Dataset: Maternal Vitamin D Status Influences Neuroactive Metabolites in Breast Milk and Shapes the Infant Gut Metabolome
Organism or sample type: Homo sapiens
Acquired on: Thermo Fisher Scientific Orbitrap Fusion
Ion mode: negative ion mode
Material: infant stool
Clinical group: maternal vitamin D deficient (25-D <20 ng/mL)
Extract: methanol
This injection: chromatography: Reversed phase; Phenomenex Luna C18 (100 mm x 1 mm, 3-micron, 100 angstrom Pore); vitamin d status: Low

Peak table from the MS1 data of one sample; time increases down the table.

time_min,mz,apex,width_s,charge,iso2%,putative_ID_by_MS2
0.05,482.789,3.6e5,4,-,-,
0.05,308.864,1.4e5,4,-,-,
0.05,554.718,1.3e5,4,1,18,
0.31,116.928,1.3e5,2,-,-,
0.54,158.082,1.6e5,5,-,-,
0.67,158.082,1.4e5,9,-,-,
0.73,158.082,1.4e5,2,-,-,
0.77,116.928,4.3e5,2,-,-,
0.83,158.082,1.4e5,5,-,-,
0.87,116.928,5.1e5,4,-,-,
0.92,158.082,1.4e5,9,-,-,
0.95,116.928,5.5e5,5,-,-,
1.02,168.989,6.0e5,33,-,-,
1.03,207.931,1.9e5,21,-,-,
1.03,158.082,1.4e5,15,-,-,
1.08,116.928,5.7e5,3,-,-,
1.22,116.928,6.4e5,3,-,-,
1.24,207.931,2.1e5,18,1,-,
1.27,116.928,6.4e5,3,-,-,
1.28,158.082,1.4e5,4,-,-,
1.29,146.939,1.4e5,10,-,-,
1.32,145.931,2.0e5,53,-,-,
1.33,235.926,1.4e6,59,-,-,
1.33,352.853,3.4e5,42,1,-,
1.38,116.928,6.9e5,5,-,-,
1.44,116.929,6.8e5,3,-,-,
1.46,116.928,6.8e5,5,-,-,
1.47,168.989,6.0e5,13,-,-,
1.47,158.082,1.5e5,35,-,-,
1.53,160.976,1.3e5,2,-,-,
1.55,304.909,1.6e5,11,1,25,
1.56,275.906,2.8e5,10,1,13,
1.57,386.939,1.6e5,6,1,40,
1.57,272.959,8.3e5,8,1,27,
1.57,174.956,5.8e5,13,1,1,
1.57,116.928,5.3e5,6,-,-,
1.57,288.936,3.7e5,8,1,15,
1.57,130.984,2.0e5,13,-,-,
1.57,402.917,1.5e5,6,1,24,
1.59,158.979,1.2e6,13,1,15,
1.63,112.986,1.8e5,2,-,-,
1.64,116.928,4.9e5,4,-,-,
1.66,226.966,2.9e5,11,1,3,
1.66,168.989,4.6e5,4,-,-,
1.67,242.940,1.6e5,10,1,22,
1.68,112.986,5.2e5,3,-,-,
1.68,310.927,1.2e5,9,1,19,
1.70,394.889,1.6e5,9,1,28,
1.73,348.895,1.5e5,9,1,14,
1.75,112.986,5.9e5,7,1,-,
1.75,128.960,4.1e5,11,-,-,
1.75,264.935,1.7e5,11,-,-,
1.75,364.869,1.6e5,9,1,19,
1.77,116.928,4.6e5,6,-,-,
1.77,280.908,2.0e5,11,1,-,
1.82,116.928,5.2e5,3,-,-,
1.86,116.928,5.9e5,3,-,-,
1.92,159.078,1.2e5,8,-,-,
1.92,116.928,6.5e5,5,-,-,
1.93,168.989,5.4e5,15,-,-,
1.95,116.928,6.1e5,3,-,-,
1.97,277.973,1.5e5,7,1,-,
1.99,161.046,2.7e5,3,-,-,
1.99,158.082,1.3e5,7,-,-,
2.00,284.099,1.2e5,10,1,-,
2.01,113.024,2.1e5,4,-,-,
2.02,119.035,2.0e5,3,-,-,
2.02,412.031,1.8e5,11,1,3,
2.02,298.114,1.6e5,10,1,-,
2.04,116.928,4.1e5,9,-,-,
2.04,131.035,1.2e5,3,-,-,
2.07,101.024,1.8e5,4,-,-,
2.09,225.062,6.2e6,15,1,2,
2.09,179.056,5.6e6,16,1,1,
2.09,161.046,5.6e5,15,1,-,
2.09,223.046,4.2e5,14,1,8,
2.09,180.059,3.6e5,16,1,-,
2.09,143.035,3.6e5,16,-,-,
2.09,119.035,3.5e5,2,-,-,
2.09,359.119,1.5e5,11,-,-,
2.09,131.035,1.4e5,5,1,-,
2.10,113.024,3.0e5,3,-,-,
2.13,341.109,1.8e5,17,-,-,
2.14,387.114,7.2e5,16,1,3,
2.17,590.193,1.2e5,15,-,-,
2.18,113.024,2.6e5,4,-,-,
2.20,119.035,5.6e5,2,-,-,
2.23,113.024,1.8e5,3,-,-,
2.25,119.035,6.3e5,3,1,1,
2.25,577.162,2.4e5,10,1,-,
2.25,310.078,2.0e5,12,1,2,
2.27,533.173,6.7e6,23,1,5,
2.27,266.088,3.3e6,21,-,-,C9H16NO8-
2.27,487.167,1.1e6,22,1,-,
2.27,220.083,9.8e5,22,1,1,
2.27,119.035,6.6e5,10,1,1,
2.30,267.092,3.3e5,21,-,-,
2.30,299.098,2.5e5,22,1,-,
2.32,143.035,1.2e5,3,-,-,
2.38,428.141,3.6e5,21,-,-,
2.39,574.199,8.9e5,10,1,-,
2.39,371.119,8.3e5,11,1,3,
2.39,325.114,2.4e5,11,1,-,
2.39,296.099,1.9e5,7,1,-,
2.39,563.183,1.3e5,6,1,-,
2.40,209.067,1.2e6,21,1,-,
2.40,163.061,4.9e5,23,1,1,C6H11O5-
2.40,308.099,4.4e5,8,1,2,
2.40,101.024,1.7e5,4,-,-,
2.40,145.051,1.4e5,11,1,-,
2.42,168.989,4.7e5,37,-,-,
2.42,212.979,4.1e5,47,-,-,
2.42,158.082,1.2e5,2,-,-,
2.44,116.928,5.7e5,7,-,-,
2.45,119.035,4.5e5,3,-,-,
2.50,116.928,7.8e5,3,-,-,
2.50,161.046,1.3e5,5,-,-,
2.52,193.035,1.2e5,4,-,-,
2.56,119.035,3.3e5,4,-,-,
2.57,193.035,1.6e5,7,1,-,
2.57,605.102,1.6e5,20,1,-,
2.57,116.928,8.9e5,3,-,-,
2.64,116.928,9.1e5,11,-,-,
2.67,261.978,2.4e5,15,1,-,
2.67,119.035,1.8e5,5,-,-,
2.71,168.989,4.5e5,21,-,-,
2.72,235.926,2.5e5,16,1,2,
2.77,177.040,2.1e5,12,1,-,C6H9O6-
2.79,407.015,3.0e5,19,-,-,
2.80,361.010,2.1e5,18,-,-,
2.82,486.147,1.4e5,8,1,4,
2.82,308.090,1.3e5,4,1,-,
2.83,310.103,4.2e5,13,-,-,
2.83,408.023,3.5e5,16,1,-,
2.83,426.034,3.2e5,15,1,3,
2.83,308.088,1.4e5,9,1,-,
2.84,617.204,3.6e6,10,1,7,C22H37N2O18-
2.86,308.099,2.1e7,14,1,-,
2.86,290.088,1.5e5,14,-,-,
2.94,133.014,1.7e5,4,-,-,C4H5O5-
2.94,179.056,1.5e5,4,-,-,
2.97,398.094,1.3e5,16,1,-,
2.98,116.928,5.2e5,7,-,-,
3.01,179.056,1.8e5,63,-,-,
3.05,133.014,2.0e5,10,-,-,C4H5O5-
3.07,168.989,4.3e5,3,-,-,
3.08,116.928,5.9e5,8,-,-,
3.12,258.029,1.3e5,10,1,5,
3.12,116.928,5.9e5,3,-,-,
3.14,259.013,1.3e5,12,1,5,
3.17,116.928,6.2e5,7,-,-,
3.22,574.198,1.9e5,14,-,-,
3.24,168.989,5.1e5,10,-,-,
3.29,116.928,6.0e5,9,-,-,
3.29,235.926,4.1e5,23,-,-,
3.30,632.204,2.6e6,17,1,7,C23H38NO19-
3.34,158.082,1.2e5,3,-,-,
3.37,534.176,2.1e5,17,-,-,
3.39,116.928,5.1e5,2,-,-,
3.39,161.046,2.3e5,2,-,-,
3.40,143.035,1.2e5,3,-,-,
3.45,163.061,4.7e5,9,1,1,
3.45,158.082,1.2e5,4,-,-,
3.46,161.046,4.8e5,9,-,-,
3.47,143.035,1.9e5,7,1,-,
3.54,116.928,6.9e5,5,-,-,
3.54,147.030,1.8e5,1,-,-,
3.54,158.082,1.3e5,15,-,-,
3.56,168.989,5.3e5,25,-,-,
3.57,171.030,1.4e5,8,1,-,C7H7O5-
3.61,116.928,7.3e5,5,-,-,
3.66,147.030,5.2e5,8,1,1,C5H7O5-
3.71,135.031,1.6e5,13,1,-,C5H3N4O-
3.80,158.082,1.3e5,9,-,-,
3.81,290.088,2.3e5,14,-,-,
3.81,180.067,1.6e5,20,-,-,
3.89,161.046,5.2e5,17,-,-,C6H9O5-
3.91,158.082,1.2e5,4,-,-,
3.93,116.928,7.8e5,15,-,-,
4.09,116.928,7.8e5,12,-,-,
4.10,158.082,1.2e5,4,-,-,
4.26,151.026,2.1e5,7,-,-,C5H3N4O2-
4.31,151.026,2.1e5,10,-,-,C5H3N4O2-
4.35,145.931,1.2e5,8,1,-,
4.38,158.082,1.2e5,2,-,-,
4.40,207.931,1.2e5,10,-,-,
4.41,116.928,7.8e5,13,-,-,
4.41,235.926,7.7e5,54,-,-,
4.41,158.082,1.2e5,2,-,-,
4.41,145.931,1.2e5,6,-,-,
4.42,352.853,1.4e5,36,-,-,
4.47,158.082,1.3e5,5,-,-,
4.47,117.019,2.8e5,3,-,-,C4H5O4-
4.51,117.019,5.1e5,2,-,-,C4H5O4-
4.56,117.019,1.2e6,3,-,-,C4H5O4-
4.58,158.082,1.4e5,11,-,-,
4.67,216.944,1.8e5,28,-,-,
4.68,158.082,1.3e5,5,-,-,
4.71,116.929,6.7e5,2,-,-,
4.71,117.019,2.4e6,10,-,-,C4H5O4-
